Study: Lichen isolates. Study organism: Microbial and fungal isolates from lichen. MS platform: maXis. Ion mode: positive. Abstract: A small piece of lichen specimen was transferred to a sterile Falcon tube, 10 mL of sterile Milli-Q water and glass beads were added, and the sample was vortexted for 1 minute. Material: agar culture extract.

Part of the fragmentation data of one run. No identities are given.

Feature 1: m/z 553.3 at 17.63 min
```text
553.3 / 100
339.1 / 12
518.8 / 11
551.5 / 10
225.1 / 10
482.3 / 10
298.4 / 9
331.9 / 9
198.0 / 9
486.1 / 9
280.0 / 9
419.2 / 9
420.2 / 9
461.2 / 8
```

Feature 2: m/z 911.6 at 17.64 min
```text
911.6 / 100
645.3 / 78
646.3 / 68
226.9 / 48
299.3 / 45
907.3 / 38
351.2 / 36
707.3 / 34
792.9 / 34
673.4 / 33
287.0 / 31
259.0 / 29
263.3 / 29
455.3 / 28
```

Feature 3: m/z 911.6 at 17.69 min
```text
645.3 / 100
911.6 / 47
227.0 / 41
673.4 / 35
327.3 / 29
911.7 / 29
261.2 / 23
294.2 / 23
300.8 / 22
908.8 / 21
909.8 / 21
299.2 / 19
554.2 / 19
242.1 / 19
```

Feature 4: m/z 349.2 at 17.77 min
```text
349.2 / 100
349.0 / 8
289.7 / 7
301.2 / 7
78.5 / 7
199.1 / 7
309.2 / 7
139.0 / 6
181.4 / 6
271.7 / 6
185.5 / 6
316.7 / 6
288.1 / 6
130.7 / 6
```

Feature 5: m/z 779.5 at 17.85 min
```text
779.5 / 100
777.2 / 18
61.4 / 12
779.2 / 10
362.9 / 10
478.1 / 10
262.5 / 9
369.0 / 9
509.9 / 9
377.3 / 9
283.0 / 9
430.9 / 8
184.1 / 8
159.9 / 8
```

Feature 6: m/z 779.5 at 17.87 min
```text
779.5 / 100
226.9 / 25
184.1 / 17
243.7 / 11
779.2 / 9
777.2 / 9
302.9 / 9
420.9 / 8
217.1 / 8
302.1 / 8
508.9 / 8
208.0 / 7
233.2 / 7
236.9 / 7
```

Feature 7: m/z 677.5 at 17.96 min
```text
677.5 / 100
673.9 / 10
217.1 / 9
150.1 / 9
237.2 / 9
642.9 / 9
615.5 / 8
633.0 / 8
674.5 / 8
590.6 / 7
213.0 / 7
266.9 / 7
672.0 / 7
669.4 / 7
```

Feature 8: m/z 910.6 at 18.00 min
```text
645.3 / 100
646.4 / 38
673.4 / 36
299.3 / 34
674.4 / 32
226.9 / 24
734.8 / 20
546.2 / 19
622.0 / 17
846.1 / 17
791.6 / 17
494.4 / 16
885.8 / 16
361.1 / 16
```

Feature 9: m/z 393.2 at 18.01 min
```text
393.2 / 100
393.3 / 10
204.1 / 9
78.6 / 8
195.9 / 8
238.9 / 8
168.1 / 8
248.5 / 8
327.2 / 7
365.3 / 7
149.0 / 7
191.1 / 7
200.9 / 7
263.5 / 7
```

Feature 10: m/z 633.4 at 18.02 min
```text
633.4 / 100
226.9 / 21
276.5 / 15
598.4 / 13
430.9 / 13
404.8 / 12
631.0 / 11
159.0 / 11
631.4 / 11
631.1 / 11
385.7 / 10
141.1 / 9
142.6 / 9
378.3 / 9
```

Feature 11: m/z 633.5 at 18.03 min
```text
633.5 / 100
226.9 / 17
430.9 / 15
362.9 / 11
631.1 / 7
217.1 / 7
631.4 / 7
598.9 / 6
431.9 / 6
436.1 / 6
185.9 / 6
289.9 / 6
618.1 / 6
188.1 / 6
```

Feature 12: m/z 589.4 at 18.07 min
```text
589.4 / 100
554.4 / 11
217.1 / 9
587.4 / 8
386.2 / 8
550.0 / 8
337.1 / 8
207.1 / 7
569.5 / 7
587.5 / 7
553.5 / 7
589.1 / 7
251.2 / 7
545.9 / 7
```

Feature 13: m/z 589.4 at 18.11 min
```text
589.4 / 100
554.4 / 15
217.1 / 9
345.0 / 8
579.1 / 8
412.0 / 6
491.4 / 6
441.3 / 6
342.4 / 6
559.1 / 6
544.4 / 6
554.9 / 6
77.1 / 6
171.3 / 5
```

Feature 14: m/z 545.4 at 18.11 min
```text
545.4 / 100
501.2 / 9
213.7 / 8
158.1 / 8
188.1 / 8
374.9 / 8
499.4 / 8
365.3 / 7
528.3 / 7
543.5 / 7
302.9 / 6
372.1 / 6
280.5 / 6
422.9 / 6
```

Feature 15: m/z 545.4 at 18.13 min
```text
545.4 / 100
399.2 / 10
533.0 / 8
543.5 / 7
276.2 / 7
157.0 / 6
343.1 / 6
413.3 / 6
139.2 / 6
357.1 / 6
159.0 / 6
395.2 / 5
499.8 / 5
226.9 / 5
```

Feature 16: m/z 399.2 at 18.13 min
```text
399.2 / 100
397.3 / 13
399.3 / 10
304.7 / 8
381.3 / 8
366.2 / 8
380.3 / 8
243.1 / 8
127.2 / 7
387.4 / 7
197.0 / 7
195.9 / 7
152.1 / 6
250.6 / 6
```

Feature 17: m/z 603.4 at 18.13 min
```text
603.4 / 100
601.4 / 8
603.5 / 8
173.1 / 8
227.0 / 6
386.2 / 6
533.3 / 5
498.5 / 5
159.0 / 5
557.4 / 5
601.4 / 5
195.1 / 5
217.1 / 4
261.1 / 4
```

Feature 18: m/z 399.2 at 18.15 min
```text
399.2 / 100
329.2 / 11
399.3 / 8
148.6 / 8
199.1 / 7
161.1 / 7
125.0 / 7
293.8 / 6
252.6 / 6
335.4 / 6
393.7 / 6
399.3 / 6
130.0 / 6
167.0 / 6
```

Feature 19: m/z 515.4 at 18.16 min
```text
515.4 / 100
166.1 / 12
372.6 / 10
379.9 / 10
344.8 / 10
223.4 / 9
236.5 / 9
299.1 / 9
226.9 / 9
149.0 / 9
307.2 / 9
375.3 / 8
512.3 / 8
472.4 / 8
```

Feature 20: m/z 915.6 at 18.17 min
```text
915.6 / 100
645.3 / 11
673.4 / 6
646.3 / 5
226.9 / 2
647.4 / 2
646.2 / 2
675.4 / 1
365.1 / 1
783.6 / 1
820.1 / 1
405.2 / 1
600.2 / 1
903.0 / 1
```

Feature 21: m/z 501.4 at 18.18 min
```text
501.4 / 100
226.9 / 17
362.9 / 8
159.0 / 6
353.2 / 5
490.0 / 5
499.2 / 5
501.2 / 5
409.3 / 4
294.9 / 4
399.2 / 4
498.0 / 4
501.0 / 4
225.5 / 4
```

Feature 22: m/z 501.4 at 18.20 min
```text
501.4 / 100
227.0 / 11
499.4 / 7
499.3 / 6
499.3 / 5
47.5 / 4
226.0 / 4
159.0 / 4
373.3 / 4
401.3 / 4
337.2 / 4
362.9 / 4
439.3 / 4
467.3 / 4
```

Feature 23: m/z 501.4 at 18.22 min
```text
501.4 / 100
227.0 / 16
362.9 / 10
499.3 / 10
499.4 / 8
75.1 / 8
363.9 / 7
473.2 / 7
159.0 / 7
384.8 / 7
392.8 / 7
437.2 / 7
499.5 / 7
501.2 / 7
```

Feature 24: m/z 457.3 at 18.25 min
```text
457.3 / 100
455.3 / 14
457.2 / 12
431.5 / 7
423.3 / 6
455.2 / 6
185.9 / 6
311.3 / 6
299.3 / 5
328.8 / 5
454.4 / 5
293.9 / 5
240.8 / 5
262.9 / 5
```

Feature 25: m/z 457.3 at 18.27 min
```text
457.4 / 100
455.3 / 18
457.2 / 11
455.3 / 11
329.2 / 11
210.1 / 8
385.1 / 8
204.1 / 8
255.1 / 7
212.2 / 7
275.9 / 7
437.4 / 7
338.3 / 7
352.4 / 7
```

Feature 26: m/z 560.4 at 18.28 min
```text
560.1 / 100
560.4 / 44
558.4 / 16
315.4 / 13
558.1 / 13
218.9 / 13
216.9 / 13
543.1 / 13
276.9 / 12
412.6 / 12
491.1 / 12
541.0 / 12
560.5 / 12
557.4 / 11
```

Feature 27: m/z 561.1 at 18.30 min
```text
559.1 / 100
559.4 / 61
561.1 / 41
561.4 / 9
127.2 / 9
561.5 / 9
561.4 / 9
558.4 / 8
558.6 / 7
264.2 / 7
278.0 / 6
151.1 / 6
230.9 / 6
408.9 / 6
```

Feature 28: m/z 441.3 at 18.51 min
```text
441.3 / 100
306.9 / 9
421.4 / 8
371.2 / 7
439.4 / 7
439.2 / 7
165.2 / 7
266.0 / 7
439.8 / 6
434.8 / 6
438.3 / 6
441.1 / 6
63.7 / 6
259.6 / 6
```

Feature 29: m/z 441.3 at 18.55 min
```text
441.3 / 100
438.3 / 8
439.4 / 7
439.4 / 7
315.2 / 7
371.2 / 6
227.0 / 6
427.3 / 5
129.8 / 5
421.4 / 5
435.3 / 5
190.0 / 5
135.0 / 5
225.9 / 5
```

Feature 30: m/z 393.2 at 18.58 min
```text
393.2 / 100
331.2 / 12
184.6 / 6
234.3 / 6
235.1 / 5
219.9 / 5
227.0 / 5
266.0 / 5
393.3 / 5
159.0 / 5
278.5 / 5
391.0 / 5
393.1 / 5
159.9 / 5
```

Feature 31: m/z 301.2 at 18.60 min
```text
301.2 / 100
301.1 / 12
184.9 / 4
133.1 / 4
131.3 / 4
249.3 / 4
301.1 / 4
271.5 / 4
299.1 / 3
277.6 / 3
283.2 / 3
81.1 / 3
119.9 / 3
196.7 / 3
```

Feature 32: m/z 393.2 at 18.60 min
```text
393.2 / 100
354.2 / 11
333.2 / 10
120.8 / 9
317.5 / 9
331.1 / 9
326.9 / 8
174.1 / 8
369.2 / 8
173.0 / 8
335.2 / 8
155.0 / 7
331.2 / 7
337.2 / 7
```

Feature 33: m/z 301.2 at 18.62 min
```text
301.2 / 100
301.1 / 15
283.2 / 6
146.6 / 5
199.0 / 4
134.8 / 4
217.4 / 4
65.1 / 4
150.5 / 4
301.0 / 4
173.1 / 4
253.5 / 4
140.2 / 4
191.9 / 4
```

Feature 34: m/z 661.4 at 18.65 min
```text
661.4 / 100
217.1 / 10
301.3 / 10
600.6 / 10
628.4 / 9
385.2 / 9
227.0 / 9
248.0 / 9
350.2 / 9
458.9 / 9
569.7 / 9
641.0 / 9
504.4 / 8
533.5 / 8
```

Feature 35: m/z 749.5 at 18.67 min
```text
749.5 / 100
159.0 / 13
605.5 / 11
612.4 / 11
226.9 / 10
261.1 / 10
469.1 / 10
233.2 / 9
749.4 / 9
577.0 / 9
745.6 / 9
467.3 / 9
163.0 / 8
614.1 / 8
```

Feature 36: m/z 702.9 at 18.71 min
```text
430.9 / 100
563.5 / 93
227.0 / 73
498.9 / 36
159.0 / 29
564.5 / 29
566.9 / 27
149.1 / 27
700.5 / 25
431.9 / 24
702.6 / 24
415.3 / 23
669.2 / 22
378.9 / 21
```

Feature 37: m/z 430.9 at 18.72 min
```text
227.0 / 100
159.0 / 16
429.3 / 13
159.0 / 9
422.9 / 9
156.4 / 9
307.2 / 8
197.2 / 8
156.1 / 7
64.2 / 7
201.1 / 7
428.7 / 7
119.1 / 7
428.2 / 7
```

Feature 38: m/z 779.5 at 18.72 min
```text
779.5 / 100
227.0 / 21
777.2 / 18
777.5 / 18
301.2 / 12
739.0 / 12
779.2 / 12
779.7 / 10
365.1 / 9
217.1 / 9
708.3 / 8
166.7 / 8
311.9 / 8
369.2 / 8
```

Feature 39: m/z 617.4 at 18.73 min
```text
617.4 / 100
227.0 / 23
615.1 / 17
617.1 / 17
266.9 / 14
430.9 / 14
215.1 / 13
614.1 / 12
580.0 / 12
530.4 / 11
614.9 / 11
579.0 / 11
515.5 / 10
261.2 / 10
```

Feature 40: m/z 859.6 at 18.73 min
```text
441.3 / 100
442.3 / 31
227.0 / 28
124.9 / 11
857.2 / 11
228.9 / 11
857.2 / 11
168.0 / 10
228.0 / 10
519.1 / 9
746.0 / 9
159.0 / 9
295.2 / 9
793.5 / 9
```

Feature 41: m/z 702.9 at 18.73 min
```text
563.5 / 100
227.0 / 79
159.0 / 55
430.9 / 51
564.5 / 36
362.9 / 33
498.9 / 31
700.9 / 30
547.5 / 26
83.1 / 24
699.5 / 24
135.0 / 23
562.5 / 22
197.2 / 22
```

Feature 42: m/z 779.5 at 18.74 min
```text
779.5 / 100
362.9 / 16
779.2 / 15
227.0 / 13
777.2 / 11
359.3 / 10
227.9 / 9
334.2 / 8
159.0 / 8
589.3 / 8
507.1 / 8
508.9 / 7
272.0 / 7
701.7 / 7
```

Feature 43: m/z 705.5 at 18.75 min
```text
705.5 / 100
227.0 / 20
563.5 / 15
362.9 / 15
705.1 / 14
639.5 / 13
394.3 / 11
441.3 / 11
498.9 / 11
268.9 / 10
225.1 / 9
308.9 / 9
61.1 / 9
363.9 / 9
```

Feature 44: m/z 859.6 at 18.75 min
```text
441.3 / 100
442.3 / 30
227.0 / 13
855.2 / 9
315.2 / 9
794.5 / 7
857.2 / 7
741.6 / 6
428.7 / 6
437.2 / 6
397.1 / 6
459.3 / 6
253.2 / 6
243.9 / 6
```

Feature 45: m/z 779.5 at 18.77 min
```text
779.6 / 100
777.2 / 31
779.2 / 21
779.6 / 19
715.5 / 13
205.8 / 10
777.5 / 10
173.1 / 9
456.0 / 9
371.2 / 9
437.2 / 9
328.1 / 8
498.3 / 8
509.4 / 8
```

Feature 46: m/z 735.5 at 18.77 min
```text
735.5 / 100
592.4 / 8
502.2 / 7
441.3 / 7
159.0 / 6
444.9 / 6
733.3 / 6
447.9 / 6
378.1 / 6
476.3 / 6
327.2 / 6
437.3 / 6
561.5 / 6
449.3 / 6
```

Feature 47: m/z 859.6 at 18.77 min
```text
441.3 / 100
442.3 / 34
226.9 / 20
857.2 / 8
246.2 / 7
144.5 / 6
315.2 / 6
344.2 / 6
856.2 / 6
483.9 / 6
566.9 / 6
226.0 / 6
301.2 / 6
447.3 / 6
```

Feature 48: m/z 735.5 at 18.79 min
```text
735.5 / 100
463.2 / 11
88.5 / 9
599.2 / 8
444.0 / 7
319.2 / 7
732.0 / 7
247.1 / 6
96.2 / 6
432.9 / 6
362.9 / 6
650.4 / 6
733.6 / 6
441.0 / 6
```

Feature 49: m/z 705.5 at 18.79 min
```text
705.5 / 100
226.9 / 51
498.9 / 21
159.0 / 19
563.5 / 17
430.9 / 15
705.1 / 13
358.1 / 12
705.7 / 12
564.5 / 12
431.9 / 12
395.0 / 10
393.2 / 10
464.2 / 10
```

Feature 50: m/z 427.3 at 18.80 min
```text
427.3 / 100
226.9 / 21
385.2 / 12
425.3 / 11
215.2 / 10
407.3 / 10
357.0 / 10
131.2 / 10
141.8 / 10
197.1 / 9
185.0 / 8
155.0 / 8
425.2 / 8
130.0 / 8
```

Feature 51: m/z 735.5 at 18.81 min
```text
735.5 / 100
226.9 / 10
463.2 / 8
733.5 / 6
441.3 / 5
325.2 / 5
733.4 / 5
681.8 / 4
328.2 / 4
430.9 / 3
533.2 / 3
362.9 / 3
682.1 / 3
404.9 / 3
```

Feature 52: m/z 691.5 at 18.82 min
```text
691.5 / 100
226.9 / 13
617.7 / 8
229.0 / 8
216.9 / 8
277.2 / 7
328.3 / 7
691.6 / 7
624.9 / 7
447.9 / 6
647.0 / 6
669.2 / 6
533.2 / 6
114.3 / 6
```

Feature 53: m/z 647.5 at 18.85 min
```text
647.5 / 100
645.5 / 11
234.3 / 9
386.8 / 9
435.0 / 8
227.0 / 8
509.0 / 8
645.5 / 8
217.1 / 8
319.2 / 8
443.3 / 8
375.1 / 8
600.8 / 8
647.7 / 8
```

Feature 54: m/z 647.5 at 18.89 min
```text
647.5 / 100
226.9 / 10
447.9 / 4
175.0 / 3
311.1 / 3
647.3 / 3
402.0 / 3
595.8 / 3
570.8 / 3
647.3 / 3
643.9 / 3
380.1 / 3
589.0 / 3
578.3 / 2
```

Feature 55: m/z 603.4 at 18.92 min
```text
603.4 / 100
173.1 / 7
469.9 / 6
437.2 / 6
501.8 / 5
599.9 / 5
603.6 / 5
158.1 / 4
227.0 / 4
266.0 / 4
185.1 / 4
197.0 / 4
377.3 / 4
127.3 / 4
```

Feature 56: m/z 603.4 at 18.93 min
```text
603.4 / 100
603.2 / 3
227.0 / 3
401.9 / 3
224.1 / 3
501.4 / 3
601.4 / 3
190.2 / 2
363.7 / 2
229.6 / 2
556.2 / 2
170.3 / 2
467.4 / 2
596.5 / 2
```

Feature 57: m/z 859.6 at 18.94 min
```text
441.3 / 100
442.3 / 28
443.3 / 12
226.9 / 9
82.7 / 3
243.1 / 3
336.9 / 3
857.2 / 3
266.0 / 3
442.1 / 3
455.3 / 3
690.4 / 3
184.9 / 3
369.2 / 3
```

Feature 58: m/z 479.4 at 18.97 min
```text
479.4 / 100
441.3 / 64
461.4 / 54
421.4 / 37
321.3 / 30
442.3 / 25
423.4 / 18
462.4 / 18
104.8 / 11
173.0 / 11
45.1 / 11
102.8 / 11
227.1 / 11
422.4 / 11
```

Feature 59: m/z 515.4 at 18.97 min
```text
515.4 / 100
220.5 / 7
184.9 / 6
272.3 / 6
422.9 / 6
294.9 / 6
430.9 / 6
440.6 / 6
375.9 / 5
211.0 / 5
340.2 / 5
182.1 / 5
447.4 / 5
451.4 / 5
```

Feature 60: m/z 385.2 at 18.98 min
```text
383.3 / 100
385.2 / 86
299.2 / 10
315.1 / 9
116.1 / 8
133.0 / 8
235.1 / 8
287.1 / 8
335.3 / 8
382.3 / 8
80.1 / 8
302.9 / 8
157.9 / 8
249.1 / 8
```

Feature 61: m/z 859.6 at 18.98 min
```text
441.3 / 100
442.3 / 26
443.3 / 14
789.5 / 6
346.7 / 5
547.9 / 5
583.9 / 5
343.2 / 5
362.9 / 4
432.3 / 4
469.3 / 4
200.9 / 4
799.3 / 4
159.0 / 4
```

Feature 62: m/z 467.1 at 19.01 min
```text
467.1 / 100
180.2 / 9
308.5 / 8
310.1 / 8
400.4 / 8
170.8 / 7
266.0 / 7
465.2 / 7
465.2 / 7
355.3 / 6
466.9 / 6
465.4 / 6
262.9 / 6
386.2 / 6
```

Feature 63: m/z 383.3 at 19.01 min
```text
383.3 / 100
196.7 / 7
344.6 / 7
301.3 / 7
126.0 / 7
100.6 / 6
245.1 / 6
297.1 / 6
381.2 / 6
46.8 / 6
367.3 / 6
338.4 / 6
378.5 / 5
318.1 / 5
```

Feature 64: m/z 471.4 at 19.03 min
```text
471.4 / 100
469.1 / 15
468.1 / 13
467.1 / 8
469.3 / 8
471.1 / 3
266.0 / 3
227.0 / 3
441.3 / 2
471.3 / 1
468.3 / 1
467.5 / 1
405.1 / 1
409.2 / 1
```

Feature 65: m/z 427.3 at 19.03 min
```text
427.3 / 100
226.9 / 13
385.2 / 5
385.2 / 3
425.3 / 3
320.2 / 3
241.1 / 2
414.1 / 2
188.0 / 2
155.1 / 2
278.8 / 2
340.6 / 2
362.2 / 2
368.5 / 2
```

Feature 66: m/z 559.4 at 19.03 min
```text
559.4 / 100
559.5 / 6
227.0 / 3
489.1 / 3
559.2 / 3
506.2 / 3
510.7 / 3
368.5 / 3
414.0 / 3
457.3 / 3
358.2 / 3
471.2 / 3
473.3 / 3
357.1 / 3
```

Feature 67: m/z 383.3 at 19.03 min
```text
383.3 / 100
327.7 / 3
319.1 / 3
381.3 / 3
292.3 / 3
340.7 / 3
119.7 / 2
115.6 / 2
246.0 / 2
258.6 / 2
340.3 / 2
315.2 / 2
337.4 / 2
381.3 / 2
```

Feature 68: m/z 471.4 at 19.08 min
```text
471.4 / 100
469.1 / 14
468.1 / 11
469.3 / 4
471.1 / 3
468.5 / 3
130.0 / 3
227.0 / 2
466.8 / 2
313.2 / 2
371.4 / 2
266.0 / 2
324.7 / 2
434.1 / 2
```

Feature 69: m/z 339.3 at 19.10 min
```text
339.3 / 100
337.1 / 20
337.1 / 9
278.5 / 9
111.4 / 8
79.7 / 7
125.1 / 7
323.0 / 7
236.6 / 7
222.2 / 6
232.8 / 6
339.5 / 6
270.0 / 5
72.2 / 5
```

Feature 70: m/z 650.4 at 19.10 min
```text
650.4 / 100
647.4 / 25
648.4 / 20
227.0 / 16
515.9 / 15
379.9 / 13
339.3 / 12
217.1 / 11
235.1 / 11
221.1 / 11
303.2 / 10
197.9 / 10
372.9 / 9
647.1 / 9
```

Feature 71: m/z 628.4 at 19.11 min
```text
628.4 / 100
625.6 / 20
625.3 / 18
562.8 / 16
624.6 / 16
186.1 / 14
199.0 / 13
388.2 / 13
227.0 / 13
625.9 / 13
299.9 / 11
602.3 / 11
625.4 / 11
266.0 / 11
```

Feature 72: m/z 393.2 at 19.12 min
```text
393.2 / 100
393.2 / 11
369.3 / 6
109.1 / 6
393.0 / 6
393.3 / 6
231.8 / 6
323.3 / 5
49.5 / 5
227.2 / 5
278.3 / 5
204.1 / 5
378.2 / 5
393.3 / 5
```

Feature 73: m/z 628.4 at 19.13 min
```text
628.4 / 100
624.6 / 17
626.4 / 15
227.0 / 14
625.6 / 11
156.2 / 10
190.1 / 10
281.9 / 10
141.4 / 9
628.3 / 9
586.5 / 8
282.9 / 8
214.1 / 8
311.3 / 8
```

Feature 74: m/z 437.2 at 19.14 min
```text
437.2 / 100
358.4 / 18
335.3 / 16
224.2 / 15
113.1 / 14
238.8 / 13
364.6 / 12
365.4 / 12
426.4 / 12
160.6 / 12
319.2 / 12
357.3 / 11
274.3 / 11
296.4 / 11
```

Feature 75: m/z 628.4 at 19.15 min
```text
628.4 / 100
626.4 / 7
626.9 / 7
624.6 / 7
625.9 / 6
311.3 / 6
226.9 / 5
247.5 / 4
413.0 / 4
625.6 / 4
347.0 / 4
525.3 / 4
350.9 / 4
561.9 / 4
```

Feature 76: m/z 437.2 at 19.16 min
```text
437.2 / 100
437.4 / 38
371.2 / 28
357.3 / 27
435.2 / 20
337.3 / 17
301.2 / 16
217.1 / 16
184.9 / 16
139.1 / 15
259.3 / 15
234.0 / 15
397.2 / 14
418.4 / 14
```

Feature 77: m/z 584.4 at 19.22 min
```text
584.4 / 100
582.4 / 14
447.9 / 13
520.0 / 10
227.0 / 9
490.2 / 9
423.8 / 9
581.5 / 8
581.9 / 7
551.9 / 7
524.0 / 7
69.5 / 7
286.9 / 7
549.3 / 6
```

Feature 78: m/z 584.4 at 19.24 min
```text
584.4 / 100
227.0 / 5
581.9 / 4
573.4 / 4
584.5 / 4
515.9 / 4
291.1 / 4
379.9 / 4
419.3 / 3
521.4 / 3
130.0 / 3
301.0 / 3
318.9 / 3
125.0 / 3
```

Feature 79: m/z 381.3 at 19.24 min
```text
381.3 / 100
381.2 / 10
291.5 / 9
313.0 / 8
101.8 / 8
243.9 / 8
292.7 / 7
379.2 / 7
134.0 / 7
227.0 / 7
289.0 / 7
379.2 / 7
258.0 / 6
315.2 / 6
```

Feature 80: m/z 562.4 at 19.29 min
```text
562.4 / 100
560.5 / 12
362.9 / 12
559.5 / 11
430.9 / 9
560.4 / 9
227.0 / 7
159.0 / 7
173.1 / 7
559.3 / 7
559.4 / 6
562.6 / 5
386.1 / 4
287.1 / 4
```

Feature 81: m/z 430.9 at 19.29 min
```text
226.9 / 100
160.1 / 12
159.0 / 12
428.2 / 11
334.3 / 10
192.1 / 10
429.3 / 10
294.9 / 10
74.5 / 10
228.0 / 9
115.8 / 9
428.3 / 9
431.2 / 9
387.3 / 8
```

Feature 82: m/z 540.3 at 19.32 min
```text
540.4 / 100
441.3 / 10
442.3 / 9
292.2 / 7
540.1 / 7
150.4 / 7
188.6 / 7
159.0 / 6
300.2 / 6
510.3 / 6
540.7 / 6
95.5 / 6
299.3 / 6
442.3 / 6
```

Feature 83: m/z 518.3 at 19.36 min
```text
518.3 / 100
515.4 / 21
227.0 / 18
451.2 / 14
515.4 / 13
243.9 / 10
518.4 / 9
477.3 / 9
85.1 / 8
128.9 / 8
516.4 / 8
518.2 / 8
242.9 / 7
385.2 / 7
```

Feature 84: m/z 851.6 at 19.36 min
```text
851.6 / 100
227.0 / 23
266.0 / 15
379.9 / 14
222.6 / 14
217.1 / 13
430.9 / 12
473.1 / 12
371.2 / 11
441.3 / 11
442.6 / 11
787.0 / 11
267.0 / 10
440.2 / 10
```

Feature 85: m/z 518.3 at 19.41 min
```text
518.3 / 100
243.9 / 10
515.4 / 9
385.2 / 7
515.4 / 7
311.9 / 6
233.1 / 5
227.0 / 5
379.9 / 5
518.7 / 5
278.7 / 5
508.4 / 5
518.6 / 5
382.3 / 4
```

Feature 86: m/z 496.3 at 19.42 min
```text
496.3 / 100
227.0 / 50
362.9 / 16
455.3 / 16
494.6 / 12
456.3 / 10
159.0 / 10
373.2 / 9
97.6 / 9
360.2 / 8
494.7 / 8
456.3 / 8
468.2 / 8
467.3 / 8
```

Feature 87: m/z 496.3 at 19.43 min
```text
496.3 / 100
227.0 / 38
159.0 / 21
294.9 / 13
494.5 / 13
362.9 / 11
227.0 / 10
455.3 / 8
74.6 / 7
441.3 / 7
494.3 / 7
277.2 / 7
485.9 / 7
322.2 / 7
```

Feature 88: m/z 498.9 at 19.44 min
```text
496.3 / 100
496.8 / 66
227.0 / 58
159.0 / 22
497.3 / 16
441.3 / 12
455.3 / 10
455.0 / 8
411.3 / 8
497.2 / 8
413.9 / 8
138.8 / 8
328.9 / 8
466.3 / 8
```

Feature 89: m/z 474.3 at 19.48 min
```text
474.3 / 100
471.3 / 10
239.0 / 8
226.9 / 7
336.9 / 7
421.4 / 7
474.2 / 7
130.0 / 6
337.9 / 6
248.1 / 6
336.9 / 6
435.3 / 6
459.4 / 6
389.3 / 6
```

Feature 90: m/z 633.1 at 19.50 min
```text
633.2 / 100
227.0 / 26
362.9 / 26
631.4 / 23
159.0 / 21
430.9 / 21
633.4 / 21
633.2 / 11
566.9 / 11
200.2 / 10
77.1 / 9
243.9 / 9
154.9 / 9
228.0 / 9
```

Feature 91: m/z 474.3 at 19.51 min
```text
474.3 / 100
439.2 / 7
114.5 / 6
472.3 / 6
471.3 / 6
474.5 / 6
273.0 / 6
474.2 / 6
210.1 / 6
337.1 / 6
404.3 / 6
233.0 / 6
156.5 / 5
259.0 / 5
```
